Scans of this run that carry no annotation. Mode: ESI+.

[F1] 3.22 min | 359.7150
pic 89.0590 / 100
pic 133.0853 / 57
pic 144.0774 / 27
pic 166.0908 / 21
pic 177.1108 / 35
pic 188.1025 / 43
pic 210.1139 / 14
pic 221.1378 / 14
pic 232.1308 / 16
pic 351.2050 / 28

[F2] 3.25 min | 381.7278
pic 89.0588 / 100
pic 133.0851 / 84
pic 144.0771 / 19
pic 166.0896 / 32
pic 177.1120 / 34
pic 188.1035 / 31
pic 210.1170 / 23
pic 221.1393 / 18
pic 362.2227 / 22
pic 373.2166 / 37

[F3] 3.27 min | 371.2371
pic 89.0589 / 90
pic 102.0664 / 15
pic 124.0807 / 16
pic 133.0857 / 100
pic 144.0750 / 11
pic 155.0989 / 30
pic 166.0916 / 14
pic 177.1112 / 50
pic 199.1257 / 20
pic 221.1367 / 24

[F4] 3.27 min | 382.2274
pic 89.0587 / 100
pic 133.0853 / 61
pic 144.0777 / 39
pic 166.0905 / 20
pic 177.1126 / 27
pic 188.1040 / 45
pic 210.1149 / 29
pic 232.1308 / 20
pic 373.2166 / 35
pic 373.7140 / 17

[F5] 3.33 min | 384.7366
pic 87.0427 / 15
pic 89.0588 / 100
pic 102.0678 / 17
pic 103.0364 / 18
pic 124.0797 / 22
pic 133.0851 / 96
pic 155.0979 / 22
pic 177.1106 / 63
pic 199.1252 / 21
pic 221.1368 / 19

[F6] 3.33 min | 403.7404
pic 89.0588 / 100
pic 133.0850 / 67
pic 166.0891 / 28
pic 177.1112 / 42
pic 188.1017 / 30
pic 221.1371 / 23
pic 384.2371 / 29
pic 384.7426 / 21
pic 395.2264 / 31
pic 395.7284 / 20

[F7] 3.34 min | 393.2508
pic 80.0537 / 10
pic 89.0592 / 100
pic 103.0371 / 18
pic 133.0857 / 68
pic 155.0987 / 20
pic 177.1128 / 39
pic 199.1245 / 22
pic 221.1353 / 15
pic 265.1598 / 11
pic 384.2358 / 10

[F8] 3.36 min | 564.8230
pic 89.0590 / 84
pic 133.0850 / 100
pic 177.1135 / 28
pic 221.1366 / 21
pic 545.3163 / 44
pic 545.8212 / 34
pic 553.8307 / 38
pic 554.3337 / 29
pic 556.3068 / 100
pic 556.8124 / 66

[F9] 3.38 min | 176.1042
pic 106.9830 / 3
pic 129.0510 / 2
pic 139.1146 / 2
pic 143.0341 / 4
pic 144.0480 / 3
pic 153.0885 / 2
pic 155.0415 / 2
pic 157.9983 / 2
pic 172.9896 / 2
pic 176.1036 / 100

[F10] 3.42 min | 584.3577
pic 89.0586 / 94
pic 133.0839 / 69
pic 177.1113 / 29
pic 239.1479 / 25
pic 567.3341 / 89
pic 567.8369 / 56
pic 575.8452 / 67
pic 576.3433 / 45
pic 578.3198 / 100
pic 578.8263 / 54

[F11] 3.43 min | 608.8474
pic 89.0582 / 62
pic 133.0854 / 72
pic 177.1121 / 30
pic 589.3449 / 56
pic 589.8478 / 26
pic 597.8608 / 40
pic 598.3593 / 40
pic 600.3356 / 100
pic 600.8348 / 76
pic 601.3409 / 18

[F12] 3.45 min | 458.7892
pic 89.0586 / 100
pic 124.0806 / 14
pic 133.0848 / 95
pic 155.0992 / 23
pic 177.1110 / 59
pic 199.1257 / 24
pic 221.1387 / 32
pic 243.1518 / 18
pic 265.1635 / 19
pic 457.2339 / 18

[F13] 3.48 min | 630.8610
pic 87.0423 / 32
pic 89.0590 / 76
pic 133.0850 / 89
pic 177.1125 / 31
pic 611.3543 / 54
pic 611.8566 / 26
pic 619.8712 / 49
pic 620.3733 / 49
pic 622.3483 / 100
pic 622.8535 / 51

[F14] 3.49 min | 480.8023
pic 89.0582 / 87
pic 102.0677 / 15
pic 133.0857 / 100
pic 155.0994 / 12
pic 166.0876 / 12
pic 177.1112 / 71
pic 199.1268 / 21
pic 221.1373 / 40
pic 243.1515 / 14
pic 479.2482 / 20

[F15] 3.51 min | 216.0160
pic 88.0768 / 2
pic 137.0161 / 3
pic 139.0469 / 2
pic 165.0107 / 14
pic 165.9914 / 2
pic 166.0193 / 52
pic 167.0164 / 5
pic 198.1877 / 8
pic 216.0155 / 100

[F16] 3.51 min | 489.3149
pic 89.0581 / 100
pic 133.0853 / 77
pic 166.0889 / 18
pic 177.1124 / 76
pic 188.1034 / 18
pic 199.1265 / 30
pic 221.1367 / 41
pic 472.2897 / 40
pic 480.8013 / 46
pic 483.2798 / 28

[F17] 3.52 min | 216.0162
pic 115.0360 / 1
pic 137.0153 / 4
pic 165.0110 / 20
pic 166.0181 / 21
pic 167.0239 / 3
pic 196.0052 / 1
pic 198.1842 / 9
pic 199.1542 / 1
pic 199.1866 / 3
pic 216.0160 / 100

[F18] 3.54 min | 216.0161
pic 128.9677 / 2
pic 136.9907 / 2
pic 137.0179 / 6
pic 139.1065 / 2
pic 165.0112 / 27
pic 166.0204 / 34
pic 167.0179 / 4
pic 198.1854 / 13
pic 214.1415 / 2
pic 216.0168 / 100

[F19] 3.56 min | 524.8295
pic 89.0587 / 87
pic 133.0854 / 100
pic 155.0984 / 16
pic 166.0889 / 14
pic 177.1132 / 44
pic 199.1233 / 16
pic 221.1369 / 31
pic 243.1519 / 21
pic 523.2736 / 26
pic 524.8315 / 14

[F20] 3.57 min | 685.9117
pic 89.0584 / 72
pic 133.0862 / 100
pic 177.1120 / 46
pic 195.1191 / 17
pic 283.1754 / 18
pic 437.2350 / 30
pic 481.2602 / 31
pic 677.3945 / 32
pic 677.8987 / 42
pic 685.9128 / 92

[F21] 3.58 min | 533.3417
pic 89.0582 / 85
pic 133.0850 / 100
pic 177.1109 / 53
pic 210.1182 / 22
pic 243.1518 / 29
pic 516.3196 / 21
pic 524.8282 / 82
pic 525.3307 / 33
pic 527.3052 / 37
pic 533.3417 / 27

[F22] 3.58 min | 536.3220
pic 89.0593 / 100
pic 133.0855 / 88
pic 177.1124 / 60
pic 188.1032 / 19
pic 193.0493 / 36
pic 221.1381 / 22
pic 232.1262 / 17
pic 524.8301 / 24
pic 525.3288 / 28
pic 527.3047 / 29

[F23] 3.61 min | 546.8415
pic 89.0586 / 100
pic 133.0848 / 88
pic 177.1125 / 64
pic 199.1276 / 12
pic 210.1137 / 10
pic 221.1367 / 26
pic 243.1507 / 23
pic 265.1666 / 11
pic 545.2852 / 8
pic 546.8458 / 10

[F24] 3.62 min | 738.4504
pic 89.0584 / 63
pic 133.0830 / 72
pic 177.1114 / 25
pic 481.2619 / 22
pic 729.9349 / 70
pic 730.4406 / 61
pic 730.9378 / 39
pic 732.4125 / 54
pic 732.9190 / 22
pic 738.4518 / 100

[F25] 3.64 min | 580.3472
pic 89.0581 / 98
pic 133.0857 / 100
pic 177.1115 / 48
pic 193.0491 / 37
pic 568.8547 / 34
pic 569.3536 / 30
pic 571.3353 / 29
pic 571.8348 / 27
pic 577.3675 / 21
pic 580.3514 / 21

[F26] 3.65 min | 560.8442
pic 87.0428 / 20
pic 89.0589 / 99
pic 124.0806 / 13
pic 133.0851 / 100
pic 155.1004 / 21
pic 166.0910 / 18
pic 177.1105 / 77
pic 199.1239 / 19
pic 221.1353 / 37
pic 549.3181 / 13

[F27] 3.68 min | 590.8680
pic 87.0414 / 12
pic 89.0585 / 74
pic 133.0847 / 100
pic 177.1120 / 64
pic 199.1252 / 13
pic 210.1126 / 11
pic 221.1377 / 37
pic 265.1618 / 11
pic 589.3170 / 23
pic 590.8727 / 20

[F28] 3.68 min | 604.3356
pic 89.0585 / 55
pic 133.0855 / 61
pic 177.1109 / 31
pic 593.3482 / 39
pic 593.8506 / 28
pic 594.3527 / 20
pic 601.3275 / 23
pic 601.8582 / 74
pic 602.3644 / 37
pic 604.3351 / 100

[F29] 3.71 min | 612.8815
pic 89.0584 / 83
pic 133.0855 / 100
pic 155.0972 / 13
pic 177.1110 / 42
pic 221.1399 / 20
pic 243.1510 / 15
pic 265.1660 / 14
pic 468.2454 / 21
pic 611.3339 / 46
pic 612.8835 / 24

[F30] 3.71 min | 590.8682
pic 87.0437 / 11
pic 89.0584 / 69
pic 124.0802 / 13
pic 133.0850 / 100
pic 177.1119 / 35
pic 199.1264 / 17
pic 221.1364 / 12
pic 243.1586 / 14
pic 265.1657 / 12
pic 437.2345 / 11

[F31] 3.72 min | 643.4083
pic 87.0418 / 15
pic 89.0578 / 96
pic 133.0847 / 100
pic 177.1115 / 42
pic 221.1379 / 18
pic 634.8959 / 83
pic 635.3984 / 68
pic 637.3723 / 34
pic 637.8774 / 19
pic 643.4067 / 88

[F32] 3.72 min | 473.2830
pic 193.0968 / 8
pic 207.1126 / 43
pic 329.1826 / 8
pic 330.1936 / 17
pic 331.1977 / 11
pic 347.1961 / 11
pic 348.2041 / 100
pic 349.2082 / 14
pic 454.2716 / 12
pic 473.2823 / 52

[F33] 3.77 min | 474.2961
pic 168.1033 / 5
pic 207.1131 / 16
pic 313.1907 / 12
pic 330.1919 / 5
pic 331.2015 / 45
pic 332.2044 / 8
pic 348.2032 / 28
pic 349.2100 / 12
pic 472.2814 / 39
pic 474.2946 / 100

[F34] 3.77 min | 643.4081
pic 89.0586 / 95
pic 102.0661 / 18
pic 133.0847 / 100
pic 134.0880 / 26
pic 177.1115 / 56
pic 634.8926 / 60
pic 635.3990 / 40
pic 637.3754 / 26
pic 641.8782 / 18
pic 643.4082 / 82

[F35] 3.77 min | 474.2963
pic 194.1055 / 3
pic 207.1138 / 4
pic 313.1928 / 9
pic 331.2021 / 25
pic 332.2076 / 6
pic 348.2049 / 10
pic 349.2096 / 6
pic 456.2895 / 3
pic 472.2795 / 19
pic 474.2963 / 100

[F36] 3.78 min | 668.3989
pic 89.0578 / 58
pic 133.0854 / 100
pic 177.1109 / 66
pic 193.0499 / 37
pic 656.9058 / 33
pic 657.4119 / 36
pic 665.4208 / 78
pic 665.9246 / 59
pic 666.4284 / 30
pic 668.4048 / 58

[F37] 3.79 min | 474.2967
pic 168.1021 / 2
pic 194.1044 / 2
pic 207.1124 / 2
pic 313.1924 / 9
pic 331.2017 / 27
pic 332.2053 / 5
pic 348.2042 / 4
pic 349.2106 / 4
pic 472.2798 / 8
pic 474.2965 / 100

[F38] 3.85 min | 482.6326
pic 89.0590 / 66
pic 124.0820 / 29
pic 133.0856 / 100
pic 144.0776 / 18
pic 155.0994 / 26
pic 166.0894 / 17
pic 177.1129 / 44
pic 199.1245 / 17
pic 221.1373 / 19
pic 243.1528 / 13

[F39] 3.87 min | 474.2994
pic 133.0851 / 2
pic 168.1008 / 2
pic 177.1062 / 2
pic 313.1905 / 9
pic 314.1943 / 3
pic 331.2018 / 24
pic 332.2049 / 5
pic 349.2117 / 4
pic 456.2888 / 2
pic 474.2969 / 100

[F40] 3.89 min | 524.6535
pic 89.0575 / 100
pic 102.0667 / 31
pic 124.0802 / 28
pic 133.0847 / 92
pic 155.0992 / 31
pic 177.1122 / 79
pic 199.1243 / 30
pic 210.1156 / 40
pic 243.1510 / 28
pic 265.1656 / 22

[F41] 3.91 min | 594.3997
pic 133.0859 / 21
pic 166.0900 / 14
pic 177.1112 / 12
pic 180.1371 / 48
pic 198.1487 / 100
pic 345.1826 / 27
pic 470.2640 / 18
pic 471.2688 / 12
pic 591.8860 / 11
pic 594.4005 / 76

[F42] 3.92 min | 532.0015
pic 80.0530 / 14
pic 87.0428 / 21
pic 89.0589 / 69
pic 133.0845 / 100
pic 146.0950 / 14
pic 155.0959 / 14
pic 166.0910 / 17
pic 177.1135 / 35
pic 188.1068 / 19
pic 221.1399 / 33

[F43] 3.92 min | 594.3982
pic 89.0581 / 21
pic 133.0838 / 16
pic 166.0903 / 10
pic 177.1120 / 10
pic 180.1382 / 62
pic 198.1486 / 100
pic 345.1799 / 15
pic 470.2666 / 17
pic 576.3863 / 12
pic 594.3995 / 92

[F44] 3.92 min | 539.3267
pic 89.0582 / 100
pic 102.0665 / 19
pic 133.0854 / 78
pic 144.0777 / 20
pic 155.0999 / 35
pic 177.1126 / 78
pic 188.1049 / 34
pic 221.1397 / 32
pic 243.1525 / 20
pic 265.1585 / 16

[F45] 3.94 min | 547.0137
pic 89.0578 / 100
pic 124.0802 / 32
pic 133.0847 / 93
pic 166.0891 / 23
pic 177.1122 / 87
pic 188.1049 / 19
pic 199.1258 / 17
pic 221.1366 / 35
pic 265.1651 / 22
pic 545.2974 / 15

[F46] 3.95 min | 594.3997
pic 89.0581 / 11
pic 133.0833 / 10
pic 137.0937 / 6
pic 138.0975 / 6
pic 180.1382 / 45
pic 181.1455 / 8
pic 198.1491 / 100
pic 576.3870 / 8
pic 577.3947 / 6
pic 594.3999 / 43

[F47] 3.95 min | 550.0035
pic 87.0422 / 15
pic 89.0588 / 77
pic 102.0662 / 15
pic 124.0802 / 23
pic 133.0842 / 100
pic 177.1107 / 63
pic 199.1252 / 30
pic 221.1382 / 26
pic 254.1405 / 11
pic 265.1643 / 13

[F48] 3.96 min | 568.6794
pic 89.0584 / 64
pic 102.0685 / 26
pic 124.0786 / 17
pic 133.0840 / 100
pic 155.1008 / 26
pic 177.1119 / 89
pic 221.1400 / 43
pic 265.1659 / 21
pic 561.3537 / 16
pic 563.0044 / 21

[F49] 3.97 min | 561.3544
pic 89.0585 / 61
pic 102.0658 / 18
pic 124.0814 / 27
pic 133.0854 / 92
pic 146.0929 / 19
pic 166.0932 / 35
pic 177.1120 / 100
pic 215.1253 / 47
pic 221.1382 / 37
pic 265.1642 / 24

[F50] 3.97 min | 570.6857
pic 89.0589 / 100
pic 124.0811 / 27
pic 133.0849 / 95
pic 144.0769 / 16
pic 155.0989 / 16
pic 177.1125 / 63
pic 199.1239 / 21
pic 210.1184 / 20
pic 221.1358 / 36
pic 243.1524 / 17

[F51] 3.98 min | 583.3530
pic 89.0585 / 100
pic 133.0843 / 88
pic 134.0865 / 14
pic 144.0775 / 15
pic 166.0880 / 29
pic 177.1138 / 52
pic 215.1280 / 28
pic 221.1380 / 34
pic 345.8680 / 19
pic 577.6978 / 15

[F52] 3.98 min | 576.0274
pic 89.0572 / 65
pic 102.0666 / 33
pic 124.0803 / 18
pic 133.0838 / 100
pic 155.0983 / 36
pic 168.1070 / 21
pic 177.1123 / 85
pic 188.0990 / 18
pic 199.1247 / 31
pic 243.1551 / 21

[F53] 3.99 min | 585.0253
pic 89.0584 / 78
pic 102.0680 / 21
pic 133.0853 / 100
pic 144.0766 / 34
pic 155.0985 / 25
pic 177.1121 / 82
pic 188.1051 / 12
pic 215.1257 / 18
pic 221.1412 / 50
pic 265.1642 / 17

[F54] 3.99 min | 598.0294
pic 87.0423 / 24
pic 89.0576 / 97
pic 133.0844 / 100
pic 146.0924 / 39
pic 166.0897 / 32
pic 177.1108 / 72
pic 198.1519 / 21
pic 199.1281 / 28
pic 221.1377 / 33
pic 232.1318 / 21

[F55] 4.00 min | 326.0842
pic 123.0249 / 100
pic 124.0288 / 11
pic 154.1261 / 3
pic 188.0708 / 26
pic 216.0644 / 48
pic 217.0686 / 7
pic 326.0839 / 65

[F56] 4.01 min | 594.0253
pic 80.0546 / 18
pic 89.0593 / 100
pic 102.0668 / 20
pic 133.0852 / 70
pic 155.0991 / 12
pic 177.1119 / 45
pic 198.1493 / 32
pic 221.1367 / 20
pic 243.1472 / 17
pic 592.2714 / 11

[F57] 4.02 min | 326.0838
pic 109.0084 / 4
pic 123.0254 / 99
pic 155.1049 / 4
pic 175.0421 / 4
pic 188.0702 / 26
pic 189.0716 / 4
pic 216.0636 / 52
pic 240.1572 / 10
pic 308.1841 / 5
pic 326.0839 / 100

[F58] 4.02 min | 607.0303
pic 89.0607 / 30
pic 133.0838 / 100
pic 177.1130 / 50
pic 180.1016 / 50
pic 221.1368 / 21
pic 303.1675 / 25
pic 315.1332 / 25
pic 319.1684 / 28
pic 320.1746 / 19
pic 605.2797 / 19

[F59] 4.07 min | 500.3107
pic 89.0567 / 36
pic 133.0848 / 55
pic 166.0925 / 24
pic 177.1116 / 21
pic 204.0677 / 15
pic 317.1589 / 15
pic 345.1464 / 100
pic 363.1572 / 26
pic 464.2798 / 36
pic 500.3125 / 22

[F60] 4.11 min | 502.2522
pic 133.0843 / 56
pic 155.0996 / 30
pic 318.1394 / 21
pic 331.1605 / 18
pic 345.1471 / 100
pic 346.1452 / 19
pic 467.2010 / 20
pic 468.1743 / 19
pic 500.3040 / 25
pic 502.2498 / 22

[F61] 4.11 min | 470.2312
pic 107.0864 / 14
pic 199.1520 / 12
pic 283.1656 / 14
pic 301.1537 / 100
pic 302.1577 / 19
pic 355.2648 / 35
pic 356.2690 / 13
pic 371.2560 / 13
pic 453.2213 / 19
pic 470.2249 / 26

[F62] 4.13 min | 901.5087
pic 419.7576 / 16
pic 524.2396 / 18
pic 633.3322 / 24
pic 758.4183 / 26
pic 883.4922 / 18
pic 893.2112 / 18
pic 894.8441 / 21
pic 898.5028 / 24
pic 899.4826 / 30
pic 901.5081 / 100

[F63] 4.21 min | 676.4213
pic 124.0800 / 63
pic 127.0350 / 61
pic 209.1360 / 69
pic 223.1304 / 66
pic 259.1371 / 100
pic 273.1426 / 63
pic 293.8698 / 69
pic 328.2023 / 64
pic 592.6763 / 98
pic 657.9116 / 78

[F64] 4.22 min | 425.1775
pic 117.0910 / 14
pic 124.0328 / 14
pic 130.0502 / 11
pic 305.1352 / 23
pic 323.1607 / 11
pic 325.2529 / 11
pic 365.1543 / 12
pic 371.2569 / 14
pic 423.1886 / 12
pic 425.1822 / 100

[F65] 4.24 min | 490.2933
pic 89.0576 / 9
pic 124.0782 / 11
pic 133.0851 / 15
pic 215.1228 / 17
pic 310.9475 / 9
pic 357.2800 / 12
pic 374.2865 / 13
pic 395.2523 / 10
pic 401.1300 / 12
pic 490.2916 / 100

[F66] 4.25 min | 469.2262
pic 131.0853 / 7
pic 133.0855 / 12
pic 135.1205 / 8
pic 145.1030 / 9
pic 337.2499 / 7
pic 355.2664 / 15
pic 371.2029 / 7
pic 371.2581 / 100
pic 372.2627 / 29
pic 469.2251 / 49

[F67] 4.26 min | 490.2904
pic 89.0590 / 9
pic 155.1010 / 17
pic 187.1404 / 7
pic 215.1259 / 12
pic 229.1762 / 10
pic 355.2585 / 11
pic 393.2201 / 8
pic 455.2205 / 7
pic 483.7421 / 7
pic 490.2903 / 100

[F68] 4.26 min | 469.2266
pic 80.0547 / 6
pic 268.1322 / 7
pic 296.1299 / 5
pic 355.2634 / 10
pic 371.2573 / 100
pic 372.2623 / 19
pic 452.2523 / 5
pic 467.2134 / 7
pic 467.2710 / 5
pic 469.2267 / 70

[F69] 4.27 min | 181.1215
pic 81.0686 / 10
pic 95.0835 / 5
pic 107.0853 / 5
pic 116.0027 / 7
pic 120.0871 / 6
pic 135.1152 / 10
pic 148.0933 / 7
pic 153.1355 / 6
pic 163.1058 / 15
pic 181.1238 / 100

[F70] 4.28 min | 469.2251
pic 81.0720 / 3
pic 159.1165 / 6
pic 235.1639 / 4
pic 355.2622 / 10
pic 370.2468 / 5
pic 371.2590 / 100
pic 372.2622 / 24
pic 373.2566 / 3
pic 467.2190 / 4
pic 469.2233 / 63

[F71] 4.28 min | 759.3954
pic 270.1466 / 45
pic 280.1294 / 22
pic 303.1727 / 100
pic 304.1803 / 25
pic 342.1388 / 24
pic 395.2317 / 93
pic 406.2188 / 26
pic 593.3327 / 27
pic 595.3436 / 31
pic 759.4063 / 87

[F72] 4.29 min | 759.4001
pic 193.1003 / 27
pic 270.1482 / 70
pic 280.1262 / 40
pic 303.1708 / 66
pic 345.1857 / 25
pic 395.2341 / 100
pic 467.2068 / 23
pic 470.2569 / 27
pic 595.3437 / 60
pic 759.4072 / 33

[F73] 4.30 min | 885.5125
pic 343.1655 / 29
pic 508.2535 / 7
pic 510.2517 / 15
pic 517.3226 / 7
pic 635.3364 / 15
pic 760.4278 / 19
pic 761.4299 / 12
pic 882.4833 / 8
pic 883.5016 / 43
pic 885.5125 / 100

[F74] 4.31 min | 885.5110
pic 343.1637 / 26
pic 509.2433 / 10
pic 510.2621 / 10
pic 561.3029 / 13
pic 593.3284 / 10
pic 635.3445 / 29
pic 636.3521 / 13
pic 760.4218 / 33
pic 883.5035 / 57
pic 885.5114 / 100

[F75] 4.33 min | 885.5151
pic 343.1663 / 22
pic 510.2553 / 8
pic 633.3292 / 7
pic 635.3403 / 17
pic 636.3548 / 8
pic 759.4103 / 6
pic 760.4291 / 15
pic 761.4316 / 13
pic 883.4976 / 35
pic 885.5145 / 100

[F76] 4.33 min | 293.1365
pic 87.0424 / 10
pic 97.1037 / 10
pic 120.0830 / 13
pic 125.1002 / 13
pic 154.1280 / 10
pic 182.1197 / 13
pic 233.1192 / 11
pic 274.1446 / 23
pic 291.1702 / 15
pic 293.1383 / 100

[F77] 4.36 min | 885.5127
pic 343.1653 / 28
pic 510.2625 / 10
pic 633.3233 / 7
pic 635.3505 / 28
pic 636.3488 / 15
pic 759.4220 / 7
pic 760.4315 / 23
pic 761.4279 / 7
pic 883.4966 / 52
pic 885.5146 / 100

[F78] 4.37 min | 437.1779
pic 91.0530 / 5
pic 119.0869 / 4
pic 175.1136 / 7
pic 176.1172 / 7
pic 235.1306 / 18
pic 299.1807 / 7
pic 317.1342 / 8
pic 318.1372 / 4
pic 377.1613 / 29
pic 437.1812 / 100

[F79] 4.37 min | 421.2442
pic 150.0972 / 6
pic 199.0955 / 7
pic 249.1296 / 16
pic 327.1771 / 8
pic 336.0815 / 8
pic 342.2234 / 15
pic 368.1958 / 8
pic 385.2211 / 12
pic 403.2353 / 36
pic 421.2452 / 100

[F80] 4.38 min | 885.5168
pic 343.1670 / 30
pic 468.2560 / 6
pic 510.2539 / 7
pic 561.3077 / 7
pic 635.3467 / 15
pic 636.3568 / 5
pic 760.4226 / 13
pic 761.4343 / 9
pic 883.4864 / 18
pic 885.5135 / 100

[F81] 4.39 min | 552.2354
pic 133.0846 / 17
pic 413.2347 / 78
pic 431.2487 / 33
pic 432.2538 / 24
pic 450.2570 / 13
pic 493.2003 / 25
pic 511.2029 / 34
pic 529.2153 / 100
pic 530.2186 / 42
pic 547.2214 / 23

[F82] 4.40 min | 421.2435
pic 87.0418 / 13
pic 119.0837 / 16
pic 123.0837 / 19
pic 134.0991 / 11
pic 216.1476 / 11
pic 252.1760 / 14
pic 299.2067 / 14
pic 385.2423 / 12
pic 403.2307 / 40
pic 421.2441 / 100

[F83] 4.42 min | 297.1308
pic 111.1172 / 11
pic 154.0817 / 10
pic 159.1098 / 10
pic 166.1239 / 10
pic 235.1541 / 10
pic 237.1069 / 15
pic 245.0965 / 10
pic 257.1327 / 9
pic 295.1578 / 22
pic 297.1269 / 100

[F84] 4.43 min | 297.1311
pic 81.0684 / 9
pic 109.1034 / 10
pic 119.0866 / 9
pic 217.1024 / 13
pic 245.1457 / 11
pic 249.1492 / 10
pic 258.9740 / 10
pic 259.1180 / 17
pic 295.1483 / 63
pic 297.1352 / 100

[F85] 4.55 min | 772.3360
pic 133.0866 / 38
pic 193.0507 / 73
pic 237.0749 / 32
pic 359.0741 / 19
pic 385.0954 / 100
pic 386.0899 / 26
pic 429.1155 / 32
pic 755.2644 / 20
pic 755.3149 / 35
pic 772.3436 / 48

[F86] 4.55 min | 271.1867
pic 83.0490 / 9
pic 154.1176 / 15
pic 174.0383 / 5
pic 180.1021 / 5
pic 187.0257 / 9
pic 207.1179 / 6
pic 241.0756 / 10
pic 245.1074 / 6
pic 266.9134 / 7
pic 271.1892 / 100

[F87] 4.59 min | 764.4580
pic 167.0860 / 8
pic 258.1594 / 12
pic 343.1651 / 8
pic 344.1745 / 7
pic 512.2820 / 6
pic 565.3400 / 6
pic 593.3417 / 6
pic 709.6230 / 6
pic 762.4506 / 28
pic 764.4606 / 100

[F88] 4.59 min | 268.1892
pic 82.9430 / 9
pic 107.0871 / 12
pic 127.1524 / 12
pic 149.1335 / 9
pic 173.0180 / 8
pic 183.0876 / 10
pic 208.8551 / 12
pic 215.0948 / 8
pic 251.1702 / 15
pic 268.1859 / 100

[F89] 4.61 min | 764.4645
pic 133.0873 / 9
pic 150.0884 / 6
pic 258.1583 / 24
pic 300.1676 / 11
pic 318.1831 / 9
pic 343.1677 / 12
pic 529.3246 / 6
pic 684.9431 / 8
pic 762.4382 / 24
pic 764.4611 / 100

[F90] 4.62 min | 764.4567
pic 126.0910 / 7
pic 258.1615 / 26
pic 275.1803 / 7
pic 318.1806 / 5
pic 343.1718 / 9
pic 347.1899 / 6
pic 513.2800 / 7
pic 703.4443 / 6
pic 762.4536 / 18
pic 764.4601 / 100

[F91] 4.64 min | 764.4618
pic 119.0846 / 4
pic 145.1038 / 4
pic 166.0951 / 5
pic 191.0824 / 5
pic 258.1602 / 11
pic 343.1676 / 12
pic 565.3295 / 5
pic 566.3374 / 4
pic 762.4459 / 30
pic 764.4584 / 100

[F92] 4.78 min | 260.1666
pic 144.0916 / 7
pic 159.0517 / 7
pic 159.0718 / 25
pic 186.0925 / 12
pic 204.1488 / 8
pic 215.1342 / 7
pic 240.2679 / 7
pic 242.1663 / 9
pic 258.2746 / 7
pic 260.1634 / 100

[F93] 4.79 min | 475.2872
pic 191.1507 / 9
pic 201.0990 / 9
pic 206.0772 / 10
pic 281.1463 / 9
pic 371.2500 / 11
pic 429.2840 / 12
pic 442.2508 / 13
pic 465.2004 / 12
pic 473.2517 / 12
pic 475.2921 / 100

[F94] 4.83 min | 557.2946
pic 117.0896 / 83
pic 175.1305 / 22
pic 176.1425 / 19
pic 233.1704 / 36
pic 267.0208 / 16
pic 350.2335 / 17
pic 541.3937 / 53
pic 542.3384 / 16
pic 542.3944 / 60
pic 557.2948 / 100

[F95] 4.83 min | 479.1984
pic 88.0033 / 13
pic 119.0874 / 17
pic 123.0238 / 19
pic 221.1532 / 24
pic 369.1841 / 40
pic 387.0005 / 15
pic 456.1559 / 14
pic 459.2948 / 17
pic 476.3047 / 15
pic 479.1992 / 100

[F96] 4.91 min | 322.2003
pic 138.1276 / 7
pic 155.0901 / 7
pic 166.1219 / 100
pic 167.1234 / 17
pic 261.1506 / 8
pic 300.7098 / 7
pic 304.1970 / 12
pic 305.1842 / 7
pic 320.2358 / 7
pic 322.1979 / 54

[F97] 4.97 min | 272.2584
pic 93.0700 / 8
pic 104.0659 / 9
pic 114.9522 / 7
pic 133.1016 / 8
pic 149.1433 / 11
pic 195.1275 / 7
pic 219.0198 / 7
pic 228.1516 / 9
pic 251.1331 / 8
pic 272.2603 / 100

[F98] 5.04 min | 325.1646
pic 79.0434 / 7
pic 91.0551 / 7
pic 247.2037 / 7
pic 265.1390 / 16
pic 277.1998 / 7
pic 303.1780 / 7
pic 307.2404 / 10
pic 323.1694 / 12
pic 323.2465 / 7
pic 325.1606 / 100

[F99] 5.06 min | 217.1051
pic 97.0238 / 7
pic 119.0884 / 12
pic 123.0486 / 11
pic 175.0988 / 8
pic 201.1231 / 8
pic 217.1068 / 100

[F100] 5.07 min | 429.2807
pic 110.9965 / 9
pic 133.0662 / 18
pic 147.1129 / 9
pic 221.0615 / 12
pic 241.1909 / 10
pic 251.0596 / 9
pic 308.0610 / 11
pic 383.2182 / 9
pic 393.1395 / 9
pic 429.2839 / 100

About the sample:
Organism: Homo sapiens
Instrument: maXis
Study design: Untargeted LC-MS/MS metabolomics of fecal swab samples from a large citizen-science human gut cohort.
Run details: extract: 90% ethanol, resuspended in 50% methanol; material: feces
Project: AmericanGut3K dataset
